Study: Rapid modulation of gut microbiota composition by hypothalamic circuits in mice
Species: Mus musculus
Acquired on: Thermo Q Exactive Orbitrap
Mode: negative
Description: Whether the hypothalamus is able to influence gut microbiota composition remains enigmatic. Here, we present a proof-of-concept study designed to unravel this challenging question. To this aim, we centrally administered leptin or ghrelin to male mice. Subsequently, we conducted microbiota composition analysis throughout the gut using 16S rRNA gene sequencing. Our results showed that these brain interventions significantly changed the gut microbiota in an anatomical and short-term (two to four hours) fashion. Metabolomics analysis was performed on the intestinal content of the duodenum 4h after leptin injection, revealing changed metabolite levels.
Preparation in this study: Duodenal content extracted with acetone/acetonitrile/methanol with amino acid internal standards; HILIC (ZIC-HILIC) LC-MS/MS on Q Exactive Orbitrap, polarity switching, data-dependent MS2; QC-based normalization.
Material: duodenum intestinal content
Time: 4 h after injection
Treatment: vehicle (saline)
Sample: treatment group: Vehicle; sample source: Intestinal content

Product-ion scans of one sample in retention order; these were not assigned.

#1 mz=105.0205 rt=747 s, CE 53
mz_array = np.array([56.0397,59.0139,62.0171,81.9419,105.0206])
intensity_array = np.array([322,999,298,404,481])

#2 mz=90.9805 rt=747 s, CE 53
mz_array = np.array([54.1943,60.0503,66.2541,67.0471])
intensity_array = np.array([999,876,876,988])

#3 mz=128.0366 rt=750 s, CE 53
mz_array = np.array([56.7120,97.7087,105.8624,106.3125,128.0370])
intensity_array = np.array([90,77,84,84,999])

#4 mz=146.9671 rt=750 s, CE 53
mz_array = np.array([61.9883,76.8234,88.3082,142.5861])
intensity_array = np.array([999,23,21,24])

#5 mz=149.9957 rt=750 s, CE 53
mz_array = np.array([52.8217,58.0696,69.2182,85.5673,88.4409,91.9897,95.8378])
intensity_array = np.array([492,439,522,478,534,999,559])

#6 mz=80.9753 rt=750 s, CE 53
mz_array = np.array([52.4986,52.9164,62.7769,66.6307,67.9726,68.5577,78.7863])
intensity_array = np.array([725,867,793,894,844,999,901])

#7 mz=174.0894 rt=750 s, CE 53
mz_array = np.array([56.9183,61.9885,68.0498,91.9928,131.0840,149.9460])
intensity_array = np.array([60,93,57,300,999,73])

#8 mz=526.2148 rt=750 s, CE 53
mz_array = np.array([73.0411,83.0256,91.9926,96.8589,163.8603,526.2180])
intensity_array = np.array([899,867,529,500,479,999])

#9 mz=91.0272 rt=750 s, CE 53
mz_array = np.array([58.3760,62.7580,63.3834])
intensity_array = np.array([838,921,999])

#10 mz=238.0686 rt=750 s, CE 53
mz_array = np.array([61.9884,90.9972,101.3808,101.7675,124.3883,126.0062,128.1850,133.7134,148.5085,157.5725])
intensity_array = np.array([999,102,106,112,117,107,108,106,135,98])

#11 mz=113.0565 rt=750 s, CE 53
mz_array = np.array([68.9959,91.9896,113.0567])
intensity_array = np.array([999,23,46])

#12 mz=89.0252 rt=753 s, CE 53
mz_array = np.array([50.7972,71.0141,75.2443,79.2786,87.0095,89.0251])
intensity_array = np.array([16,54,18,18,31,999])

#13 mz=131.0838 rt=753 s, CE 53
mz_array = np.array([61.9911,91.9885,91.9937,96.1222,116.0827,131.0846])
intensity_array = np.array([203,243,345,231,259,999])

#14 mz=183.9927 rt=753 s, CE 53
mz_array = np.array([61.9345,68.9958,69.9992,74.0707,91.9929,113.9902])
intensity_array = np.array([113,999,504,106,213,180])

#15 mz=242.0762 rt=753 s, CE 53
mz_array = np.array([60.9420,91.9894,131.0840,174.0899])
intensity_array = np.array([141,183,999,190])

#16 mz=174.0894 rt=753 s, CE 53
mz_array = np.array([74.0251,84.8718,88.0411,91.9879,131.0476,132.0873,145.0643])
intensity_array = np.array([603,274,535,379,607,999,419])

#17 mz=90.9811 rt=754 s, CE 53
mz_array = np.array([61.3033,84.2265])
intensity_array = np.array([822,999])

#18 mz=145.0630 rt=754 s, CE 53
mz_array = np.array([50.4235,51.4246,57.1111,73.6724,91.9937,120.5608,143.1160])
intensity_array = np.array([783,697,750,832,995,999,910])

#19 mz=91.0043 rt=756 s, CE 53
mz_array = np.array([52.8884,55.6124,63.8007,80.3994])
intensity_array = np.array([776,755,999,857])

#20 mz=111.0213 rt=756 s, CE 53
mz_array = np.array([78.1040,78.9595,91.9908,100.0197,111.0209])
intensity_array = np.array([128,999,419,149,340])

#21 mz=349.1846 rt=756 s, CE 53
mz_array = np.array([59.9639,131.0839,195.0854,272.2439,314.8320])
intensity_array = np.array([91,999,129,106,106])

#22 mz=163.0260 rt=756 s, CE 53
mz_array = np.array([50.8960,52.0265,63.0823,91.9930,103.0252,104.8834,120.8921])
intensity_array = np.array([513,534,507,999,565,666,590])

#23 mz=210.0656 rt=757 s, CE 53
mz_array = np.array([51.2335,56.1056,131.0842,137.1382,159.0518])
intensity_array = np.array([316,311,999,440,332])

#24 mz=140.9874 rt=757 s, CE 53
mz_array = np.array([50.5288,53.6328,60.0795,90.4078,116.5108,125.0767,131.8010])
intensity_array = np.array([881,576,688,659,747,705,999])

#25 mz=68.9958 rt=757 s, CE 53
mz_array = np.array([50.7864,51.6535])
intensity_array = np.array([999,965])

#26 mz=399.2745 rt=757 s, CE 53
mz_array = np.array([84.0704,91.9878,91.9933,102.0082,139.8934,143.0407,205.1372,235.1819])
intensity_array = np.array([455,999,820,427,460,431,516,439])

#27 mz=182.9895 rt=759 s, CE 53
mz_array = np.array([68.9958,112.9872])
intensity_array = np.array([999,244])

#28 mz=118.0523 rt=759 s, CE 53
mz_array = np.array([59.9827,72.0093,74.0250,91.9908,118.0526])
intensity_array = np.array([92,534,999,162,284])

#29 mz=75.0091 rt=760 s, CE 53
mz_array = np.array([52.7471,75.0090])
intensity_array = np.array([109,999])

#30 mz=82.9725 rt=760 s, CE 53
mz_array = np.array([54.9292])
intensity_array = np.array([999])

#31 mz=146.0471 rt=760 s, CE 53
mz_array = np.array([51.2822,63.6084,68.5323,68.6398,74.3525,95.0287,102.0569,134.6970])
intensity_array = np.array([688,999,809,929,875,931,972,936])

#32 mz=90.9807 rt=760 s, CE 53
mz_array = np.array([53.9975,67.9510,71.7070])
intensity_array = np.array([855,926,999])

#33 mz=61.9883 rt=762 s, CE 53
mz_array = np.array([61.9884])
intensity_array = np.array([999])

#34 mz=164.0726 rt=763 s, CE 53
mz_array = np.array([51.1963,56.8433,57.8189,61.2647,61.3772,66.1941,91.9930,97.0173,100.4535,107.6810,118.2401,120.5470,154.4578])
intensity_array = np.array([493,500,522,513,572,575,999,560,554,646,578,538,625])

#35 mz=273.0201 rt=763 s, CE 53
mz_array = np.array([68.9957,91.9905,104.0127,112.9872,197.0003,267.1159])
intensity_array = np.array([999,239,204,279,186,222])

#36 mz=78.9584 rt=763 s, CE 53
mz_array = np.array([53.3775,57.5853,59.9192])
intensity_array = np.array([880,940,999])

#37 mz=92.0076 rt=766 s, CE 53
mz_array = np.array([58.0936,65.0105,66.0221,70.4891,72.6436,73.5292,87.4497])
intensity_array = np.array([872,999,984,916,862,846,982])

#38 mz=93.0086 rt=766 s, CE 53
mz_array = np.array([65.0146,65.9989,69.9823])
intensity_array = np.array([999,838,726])

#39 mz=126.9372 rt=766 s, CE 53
mz_array = np.array([64.8026,71.0679,71.5800,74.7177,82.9467,84.5899,92.3447,95.1585,113.3239])
intensity_array = np.array([203,263,214,240,999,212,236,238,260])

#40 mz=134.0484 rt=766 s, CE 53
mz_array = np.array([84.0483,91.9880,91.9940,107.0376,116.0082,134.0484])
intensity_array = np.array([224,430,431,616,407,999])

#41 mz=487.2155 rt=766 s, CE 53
mz_array = np.array([67.9946,73.0410,73.9443,88.0411,101.0728,236.7935,434.8033,487.2170])
intensity_array = np.array([279,466,258,799,478,371,344,999])

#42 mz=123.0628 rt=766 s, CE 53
mz_array = np.array([52.7311,53.3389,57.0066,57.3757,58.9377,63.9699,76.8515])
intensity_array = np.array([775,781,722,741,820,871,999])

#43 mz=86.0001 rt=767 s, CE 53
mz_array = np.array([55.0784,69.0422,81.0058,86.0003])
intensity_array = np.array([231,229,228,999])

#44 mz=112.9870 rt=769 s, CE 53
mz_array = np.array([68.9959,112.9870])
intensity_array = np.array([999,29])

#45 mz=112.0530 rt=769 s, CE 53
mz_array = np.array([53.4212,54.7665,61.2250,65.1992,66.7827,69.4180,109.2066,112.0531])
intensity_array = np.array([13,13,12,13,13,12,15,999])

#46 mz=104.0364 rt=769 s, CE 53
mz_array = np.array([72.0092,74.0249,91.9931,104.0366])
intensity_array = np.array([474,999,175,515])

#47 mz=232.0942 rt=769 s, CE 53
mz_array = np.array([74.0250,91.9895,99.9269,110.0527])
intensity_array = np.array([253,260,999,110])

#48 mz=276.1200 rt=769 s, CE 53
mz_array = np.array([51.0493,91.9880,91.9932,122.1554])
intensity_array = np.array([651,703,999,717])

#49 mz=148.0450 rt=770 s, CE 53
mz_array = np.array([51.3764,66.7042,79.0146,87.5735,91.2378,91.9934])
intensity_array = np.array([811,771,999,924,889,991])

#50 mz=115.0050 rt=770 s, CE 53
mz_array = np.array([51.1968,66.2558])
intensity_array = np.array([999,853])

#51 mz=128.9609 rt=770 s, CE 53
mz_array = np.array([59.9233,65.0065,66.0659,84.9439,86.9991,91.9881])
intensity_array = np.array([260,247,239,999,250,301])

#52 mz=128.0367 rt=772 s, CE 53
mz_array = np.array([54.2470,58.7701,84.5576,85.6779,91.9920,92.7250,128.0369])
intensity_array = np.array([81,83,99,93,115,92,999])

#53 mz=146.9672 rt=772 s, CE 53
mz_array = np.array([61.9883,81.0131,91.9928,118.0383])
intensity_array = np.array([999,34,45,28])

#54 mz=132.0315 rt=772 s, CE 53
mz_array = np.array([83.9587,88.0412,91.9893,91.9942])
intensity_array = np.array([321,999,566,358])

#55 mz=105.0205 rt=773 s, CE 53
mz_array = np.array([51.4166,59.0138,71.2681,91.9889,98.5334,99.3737,100.4661,105.0207])
intensity_array = np.array([246,999,233,235,260,296,238,388])

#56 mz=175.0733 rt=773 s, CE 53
mz_array = np.array([63.0196,77.9667,87.0096,169.1421])
intensity_array = np.array([625,727,999,848])

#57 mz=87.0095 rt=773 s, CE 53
mz_array = np.array([61.6924,67.1995,87.0093])
intensity_array = np.array([961,888,999])

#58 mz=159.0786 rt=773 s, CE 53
mz_array = np.array([91.9896,102.4337])
intensity_array = np.array([999,381])

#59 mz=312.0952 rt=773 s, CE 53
mz_array = np.array([91.9923,134.0489,169.8877,176.1331,195.9788])
intensity_array = np.array([999,745,390,396,491])

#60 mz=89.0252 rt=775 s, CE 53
mz_array = np.array([56.6524,57.2865,70.8698,71.0141,74.4412,89.0251])
intensity_array = np.array([17,17,19,49,20,999])
